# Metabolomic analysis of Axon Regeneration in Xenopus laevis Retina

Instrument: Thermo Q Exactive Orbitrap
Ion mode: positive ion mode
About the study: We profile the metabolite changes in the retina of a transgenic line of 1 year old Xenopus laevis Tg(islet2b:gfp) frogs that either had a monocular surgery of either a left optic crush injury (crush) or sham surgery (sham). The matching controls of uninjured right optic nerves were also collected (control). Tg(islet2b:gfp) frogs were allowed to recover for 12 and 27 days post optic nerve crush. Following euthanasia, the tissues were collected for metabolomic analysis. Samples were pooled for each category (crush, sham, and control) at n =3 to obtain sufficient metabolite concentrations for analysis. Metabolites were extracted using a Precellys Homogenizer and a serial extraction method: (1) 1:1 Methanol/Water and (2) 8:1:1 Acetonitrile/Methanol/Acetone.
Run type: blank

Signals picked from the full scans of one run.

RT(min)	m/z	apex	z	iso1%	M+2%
13.59	88.113	2.5e5	-	-	-
13.59	105.111	1.6e5	-	-	-
13.59	83.061	1.6e5	-	-	-
13.59	111.092	1.0e5	-	-	-
13.59	95.061	8.5e4	-	-	-
13.59	100.112	5.9e4	-	-	-
13.59	81.045	5.6e4	-	-	-
13.59	123.079	4.8e4	-	-	-
13.59	97.076	4.6e4	-	-	-
13.61	353.145	5.3e5	1	28	3
13.61	298.310	4.8e5	1	18	-
13.61	113.108	4.7e5	1	7	-
13.61	215.125	4.1e5	1	10	-
13.61	331.208	4.0e5	1	16	-
13.61	313.198	3.9e5	1	15	-
13.61	279.084	3.8e5	1	19	10
13.61	332.331	3.5e5	1	25	3
13.61	337.146	3.2e5	1	21	-
13.61	282.315	3.1e5	1	19	5
13.61	217.104	3.1e5	1	9	-
13.61	256.299	2.8e5	1	16	-
13.61	304.299	2.7e5	1	21	-
13.61	300.326	2.4e5	1	18	-
13.61	127.123	2.2e5	1	8	-
13.61	125.107	2.0e5	1	7	-
13.61	305.157	1.9e5	1	12	-
13.61	261.130	1.9e5	1	10	-
13.61	301.075	1.7e5	1	20	-
13.61	371.092	1.6e5	1	23	10
13.61	296.243	1.6e5	1	15	-
13.61	387.086	1.5e5	1	24	8
13.61	251.185	1.5e5	1	13	-
13.61	342.101	1.5e5	1	21	-
13.61	196.206	1.4e5	1	15	-
13.61	130.159	1.4e5	1	8	-
13.61	271.151	1.3e5	1	13	8
13.61	308.243	1.3e5	1	15	-
13.61	349.183	1.2e5	1	11	-
13.61	296.294	1.2e5	1	19	-
13.61	495.090	1.1e5	1	33	15
13.61	182.190	1.1e5	1	11	-
13.61	268.211	1.1e5	1	11	-
13.61	139.123	9.8e4	1	11	-
13.61	255.156	9.0e4	1	14	-
13.61	167.154	8.9e4	-	-	-
13.61	341.266	8.8e4	1	17	-
13.61	360.362	8.3e4	1	25	-
13.61	289.141	8.2e4	1	11	-
13.61	557.179	8.0e4	1	40	-
13.61	336.274	8.0e4	1	20	-
13.61	173.078	7.9e4	-	-	-
13.61	259.151	7.6e4	1	11	-
13.61	146.117	7.6e4	-	-	-
13.61	393.209	7.3e4	1	16	-
13.61	493.313	7.0e4	1	28	-
13.61	511.085	6.9e4	1	31	13
13.61	226.951	6.9e4	-	-	-
13.61	350.166	6.8e4	1	21	11
13.61	327.250	6.5e4	1	16	-
13.61	346.310	6.4e4	1	20	-
13.61	479.095	6.4e4	1	34	-
13.61	405.053	6.0e4	1	25	38
13.61	300.201	5.9e4	-	-	-
13.61	312.289	5.8e4	1	20	-
13.61	344.227	5.8e4	1	12	-
13.61	240.180	5.8e4	-	-	-
13.61	270.279	5.7e4	-	-	-
13.61	245.136	5.5e4	-	-	-
13.61	315.177	5.5e4	-	-	-
13.61	141.138	5.3e4	-	-	-
13.61	153.138	5.2e4	-	-	-
13.61	326.253	5.0e4	-	-	-
13.61	371.240	5.0e4	1	21	-
13.61	380.213	5.0e4	1	26	-
13.61	229.141	4.9e4	-	-	-
13.61	537.339	4.9e4	1	31	-
13.61	114.128	4.9e4	-	-	-
13.61	318.279	4.8e4	1	27	-
13.61	193.133	4.8e4	-	-	-
13.61	141.102	4.7e4	-	-	-
13.61	155.154	4.7e4	-	-	-
13.61	118.123	4.7e4	-	-	-
13.61	329.193	4.6e4	-	-	-
13.61	280.299	4.6e4	-	-	-
13.61	355.281	4.6e4	1	17	-
13.61	391.193	4.5e4	1	28	-
13.61	602.236	4.4e4	1	41	-
13.61	576.410	4.4e4	1	34	-
13.61	132.102	4.4e4	-	-	-
13.61	449.287	4.3e4	1	24	-
13.61	213.109	4.2e4	-	-	-
13.61	365.157	4.1e4	1	27	-
13.61	581.365	4.1e4	1	36	-
13.61	314.305	4.1e4	-	-	-
13.61	254.284	4.0e4	-	-	-
13.61	388.253	4.0e4	-	-	-
13.61	187.094	4.0e4	-	-	-
13.61	425.287	4.0e4	1	24	-
13.61	116.107	3.9e4	-	-	-
13.61	158.154	3.9e4	-	-	-
13.61	302.284	3.9e4	1	24	-
13.61	256.175	3.8e4	-	-	-
13.61	532.384	3.8e4	1	39	-
13.61	155.118	3.8e4	-	-	-
13.61	250.201	3.8e4	-	-	-
13.61	620.436	3.7e4	1	38	-
13.61	295.078	3.7e4	-	-	-
13.61	409.183	3.7e4	-	-	-
13.61	174.185	3.6e4	-	-	-
13.61	330.315	3.6e4	1	26	-
13.61	222.170	3.6e4	-	-	-
13.61	597.339	3.5e4	1	30	-
13.61	318.292	3.5e4	-	-	-
13.61	354.284	3.5e4	1	21	23
13.66	86.097	3.7e5	-	-	-
13.66	88.113	2.5e5	-	-	-
13.66	105.111	1.6e5	-	-	-
13.66	79.990	1.1e5	-	-	-
13.66	90.092	3.6e4	-	-	-
13.69	278.067	1.1e5	-	-	-
13.78	298.310	4.9e5	1	20	-
13.78	331.208	4.6e5	1	15	-
13.78	332.331	3.7e5	1	23	2
13.78	282.315	3.3e5	1	19	6
13.78	102.092	3.0e5	-	-	-
13.78	256.299	2.9e5	1	17	-
13.78	304.299	2.8e5	1	23	-
13.78	217.104	2.7e5	-	-	-
13.78	300.326	2.6e5	1	20	-
13.78	102.128	2.5e5	-	-	-
13.78	127.123	2.5e5	-	-	-
13.78	125.107	2.3e5	-	-	-
13.78	86.097	2.1e5	-	-	-
13.78	261.130	2.0e5	1	9	-
13.78	305.157	1.9e5	1	14	-
13.78	301.075	1.8e5	1	20	-
13.78	83.061	1.8e5	-	-	-
13.78	88.113	1.5e5	-	-	-
13.78	139.123	1.3e5	-	-	-
13.78	349.183	1.3e5	1	16	-
13.78	296.294	1.1e5	1	22	-
13.78	79.990	1.1e5	-	-	-
13.78	111.092	1.0e5	-	-	-
13.78	105.111	9.2e4	-	-	-
13.78	167.154	8.9e4	-	-	-
13.78	278.067	8.4e4	2	31	-
13.78	393.209	7.6e4	1	16	-
13.78	280.087	7.3e4	-	-	-
13.78	259.151	7.2e4	-	-	-
13.78	146.117	6.4e4	-	-	-
13.78	493.313	6.4e4	1	31	-
13.78	312.289	6.4e4	-	-	-
13.78	270.279	5.9e4	-	-	-
13.78	141.138	5.7e4	-	-	-
13.78	155.154	5.5e4	-	-	-
13.78	581.365	5.2e4	-	-	-
13.78	95.061	5.1e4	-	-	-
13.78	329.193	5.0e4	-	-	-
13.78	365.157	5.0e4	-	-	-
13.78	245.136	5.0e4	-	-	-
13.78	597.339	5.0e4	-	-	-
13.78	318.279	5.0e4	-	-	-
13.78	132.102	4.7e4	-	-	-
13.78	449.287	4.7e4	-	-	-
13.78	141.102	4.5e4	-	-	-
13.78	314.305	4.5e4	-	-	-
13.78	321.130	4.5e4	-	-	-
13.78	158.154	4.1e4	-	-	-
13.78	281.079	4.1e4	-	-	-
13.78	155.118	4.0e4	-	-	-
13.78	81.045	4.0e4	-	-	-
13.78	318.292	4.0e4	-	-	-
13.78	409.183	4.0e4	-	-	-
13.78	280.299	3.9e4	1	22	-
13.78	144.138	3.9e4	-	-	-
13.78	372.095	3.9e4	-	-	-
13.78	330.315	3.8e4	-	-	-
13.78	116.107	3.8e4	-	-	-
13.78	254.284	3.8e4	-	-	-
13.78	641.365	3.7e4	1	40	-
13.78	553.313	3.7e4	-	-	-
13.82	74.097	5.4e5	-	-	-
13.92	86.097	1.7e5	-	-	-
13.95	279.084	3.2e5	-	-	-
13.95	342.101	1.4e5	1	19	-
13.95	278.067	8.9e4	-	-	-
13.95	145.985	5.4e4	-	-	-
13.95	103.956	3.6e4	-	-	-
13.98	83.061	1.9e5	-	-	-
13.98	95.061	9.9e4	-	-	-
13.98	81.045	6.0e4	-	-	-
13.98	97.076	5.9e4	-	-	-
13.98	106.046	4.0e4	-	-	-
13.98	85.077	3.7e4	-	-	-
14.06	332.330	4.5e5	1	23	3
14.06	125.107	4.5e5	1	7	-
14.06	282.315	4.4e5	1	17	6
14.06	127.123	4.4e5	1	7	-
14.06	337.146	4.0e5	1	21	-
14.06	256.299	3.9e5	1	16	-
14.06	304.299	3.6e5	1	23	-
14.06	261.130	3.6e5	1	11	-
14.06	300.325	3.6e5	1	18	-
14.06	305.156	3.2e5	1	15	-
14.06	251.185	3.2e5	1	14	-
14.06	139.123	2.8e5	1	9	-
14.06	271.151	2.5e5	1	10	11
14.06	130.159	2.4e5	-	-	-
14.06	296.243	2.2e5	-	-	-
14.06	278.066	2.2e5	2	38	-
14.06	387.086	2.0e5	1	28	10
14.06	196.206	2.0e5	-	-	-
14.06	557.178	2.0e5	1	37	-
14.06	371.091	2.0e5	1	26	-
14.06	111.092	1.9e5	-	-	-
14.06	349.182	1.8e5	1	13	-
14.06	167.154	1.7e5	1	9	-
14.06	289.140	1.6e5	1	11	-
14.06	296.294	1.5e5	1	21	-
14.06	146.117	1.4e5	-	-	-
14.06	141.138	1.3e5	-	-	-
14.06	495.089	1.3e5	1	33	-
14.06	173.078	1.3e5	-	-	-
14.06	259.151	1.2e5	1	12	-
14.06	255.156	1.1e5	-	-	-
14.06	341.265	1.1e5	1	17	-
14.06	360.362	1.1e5	1	24	-
14.06	153.138	1.1e5	-	-	-
14.06	245.135	1.1e5	-	-	-
14.06	336.274	1.1e5	1	17	-
14.06	350.166	1.0e5	1	23	-
14.06	393.208	1.0e5	-	-	-
14.06	132.102	9.8e4	-	-	-
14.06	240.180	9.7e4	1	12	-
14.06	344.227	9.5e4	-	-	-
14.06	226.951	9.3e4	-	-	-
14.06	155.154	9.2e4	-	-	-
14.06	327.250	9.1e4	1	12	-
14.06	315.177	8.3e4	1	18	-
14.06	158.154	8.1e4	-	-	-
14.06	365.156	8.1e4	-	-	-
14.06	346.310	8.1e4	1	21	-
14.06	312.289	8.0e4	-	-	-
14.06	114.128	7.7e4	-	-	-
14.06	270.279	7.6e4	1	23	-
14.06	405.052	7.4e4	1	25	33
14.06	511.084	7.4e4	1	32	16
14.06	479.095	7.3e4	1	35	-
14.06	233.078	7.1e4	-	-	-
14.06	329.193	7.0e4	-	-	-
14.06	193.133	7.0e4	-	-	-
14.06	213.109	6.8e4	-	-	-
14.06	174.185	6.8e4	-	-	-
14.06	116.107	6.8e4	-	-	-
14.06	321.130	6.8e4	-	-	-
14.06	229.141	6.6e4	-	-	-
14.06	155.118	6.5e4	-	-	-
14.06	144.138	6.3e4	-	-	-
14.06	579.160	6.3e4	-	-	-
14.06	355.281	6.2e4	-	-	-
14.06	318.278	6.1e4	1	23	-
14.06	118.123	6.0e4	-	-	-
14.06	314.305	5.9e4	-	-	-
14.06	322.135	5.9e4	-	-	-
14.06	597.339	5.8e4	1	30	-
14.06	254.284	5.7e4	-	-	-
14.06	231.120	5.7e4	-	-	-
14.06	141.102	5.6e4	-	-	-
14.06	187.094	5.6e4	-	-	-
14.06	280.299	5.6e4	-	-	-
14.06	172.169	5.5e4	-	-	-
14.06	409.182	5.5e4	-	-	-
14.06	295.078	5.4e4	-	-	-
14.06	291.216	5.2e4	-	-	-
14.06	302.284	5.1e4	-	-	-
14.06	408.244	5.1e4	-	-	-
14.06	317.049	5.0e4	-	-	-
14.06	553.313	4.9e4	-	-	-
14.06	178.122	4.9e4	-	-	-
14.06	425.286	4.9e4	-	-	-
14.06	186.185	4.8e4	-	-	-
14.06	195.122	4.8e4	-	-	-
14.06	641.365	4.7e4	1	34	-
14.06	449.286	4.7e4	1	31	-
14.06	222.170	4.3e4	-	-	-
14.06	257.135	4.3e4	-	-	-
14.06	330.315	4.3e4	-	-	-
14.06	116.143	4.2e4	-	-	-
14.06	347.182	4.2e4	-	-	-
14.06	158.964	4.2e4	-	-	-
14.06	200.200	4.2e4	-	-	-
14.06	318.291	4.1e4	1	16	75
14.06	90.977	4.1e4	-	-	-
14.06	250.201	4.0e4	-	-	-
14.06	457.276	4.0e4	-	-	-
14.06	201.109	4.0e4	-	-	-
14.06	117.102	3.9e4	-	-	-
14.06	309.226	3.9e4	-	-	-
14.06	328.232	3.9e4	-	-	-
14.06	348.325	3.8e4	-	-	-
14.06	329.172	3.8e4	-	-	-
14.06	339.129	3.8e4	-	-	-
14.06	453.209	3.7e4	-	-	-
14.06	242.247	3.7e4	-	-	-
14.06	118.086	3.7e4	-	-	-
14.06	272.294	3.6e4	-	-	-
14.06	270.242	3.5e4	-	-	-
14.06	463.302	3.5e4	-	-	-
14.07	86.097	5.3e5	1	5	-
14.07	102.128	4.8e5	1	7	-
14.07	88.113	3.4e5	1	6	-
14.07	79.990	1.2e5	-	-	-
14.07	100.112	6.9e4	-	-	-
14.07	123.079	5.8e4	-	-	-
14.07	90.092	4.5e4	-	-	-
14.13	86.097	4.1e5	-	-	-
14.13	88.113	2.7e5	-	-	-
14.13	75.100	2.4e5	-	-	-
14.13	105.111	1.7e5	-	-	-
14.13	95.061	1.1e5	-	-	-
14.13	97.076	6.2e4	-	-	-
14.16	215.125	5.5e5	1	10	-
14.16	301.074	5.3e5	1	19	-
14.16	125.107	4.4e5	-	-	-
14.16	332.330	4.3e5	1	24	-
14.16	282.315	4.1e5	1	20	-
14.16	274.170	4.1e5	1	5	-
14.16	127.123	3.9e5	1	7	-
14.16	256.299	3.5e5	1	17	-
14.16	337.146	3.3e5	1	21	-
14.16	300.325	3.3e5	1	17	-
14.16	304.299	3.3e5	1	21	-
14.16	261.130	3.3e5	1	11	-
14.16	305.156	3.1e5	1	12	-
14.16	251.185	3.1e5	1	14	-
14.16	139.123	2.8e5	-	-	-
14.16	278.066	2.3e5	2	38	-
14.16	271.151	2.3e5	1	11	11
14.16	387.086	2.1e5	1	23	9
14.16	371.091	2.0e5	1	24	10
14.16	167.154	1.6e5	1	10	-
14.16	289.140	1.4e5	1	12	-
14.16	296.294	1.4e5	1	21	-
14.16	146.117	1.4e5	-	-	-
14.16	141.138	1.3e5	-	-	-
14.16	259.151	1.2e5	-	-	-
14.16	360.362	1.0e5	1	29	-
14.16	350.166	1.0e5	-	-	-
14.16	132.102	9.6e4	-	-	-
14.16	155.154	9.6e4	-	-	-
14.16	255.156	9.5e4	-	-	-
14.16	245.135	9.5e4	-	-	-
14.16	226.951	9.4e4	-	-	-
14.16	365.156	9.3e4	-	-	-
14.16	341.266	8.7e4	-	-	-
14.16	315.177	8.2e4	-	-	-
14.16	346.310	7.8e4	-	-	-
14.16	312.289	7.8e4	1	18	-
14.16	327.250	7.6e4	1	17	-
14.16	233.078	7.2e4	-	-	-
14.16	193.133	6.9e4	-	-	-
14.16	270.279	6.8e4	-	-	-
14.16	354.188	6.6e4	-	-	-
14.16	409.183	6.6e4	-	-	-
14.16	321.130	6.6e4	-	-	-
14.16	158.154	6.6e4	-	-	-
14.16	155.118	6.2e4	-	-	-
14.16	213.109	6.1e4	-	-	-
14.16	116.107	6.1e4	-	-	-
14.16	291.216	5.9e4	-	-	-
14.16	174.185	5.8e4	-	-	-
14.16	314.305	5.7e4	-	-	-
14.16	322.135	5.7e4	1	21	-
14.16	229.141	5.7e4	-	-	-
14.16	355.281	5.6e4	1	18	-
14.16	318.278	5.6e4	-	-	-
14.16	118.123	5.6e4	-	-	-
14.16	144.138	5.6e4	-	-	-
14.16	172.169	5.5e4	-	-	-
14.16	553.313	5.5e4	1	28	-
14.16	280.299	5.5e4	-	-	-
14.16	141.102	5.5e4	-	-	-
14.16	641.365	5.5e4	1	33	-
14.16	597.339	5.4e4	-	-	-
14.16	317.049	5.3e4	-	-	-
14.16	187.094	5.3e4	-	-	-
14.16	449.286	5.2e4	1	31	-
14.16	295.078	5.2e4	-	-	-
14.16	231.120	5.1e4	-	-	-
14.16	195.122	5.1e4	-	-	-
14.16	254.284	5.0e4	-	-	-
14.16	329.172	5.0e4	-	-	-
14.16	186.185	4.9e4	-	-	-
14.16	217.077	4.9e4	-	-	-
14.16	103.956	4.9e4	-	-	-
14.16	347.182	4.8e4	-	-	-
14.16	178.122	4.5e4	-	-	-
14.16	302.284	4.4e4	-	-	-
14.16	257.135	4.4e4	-	-	-
14.16	318.292	4.3e4	-	-	-
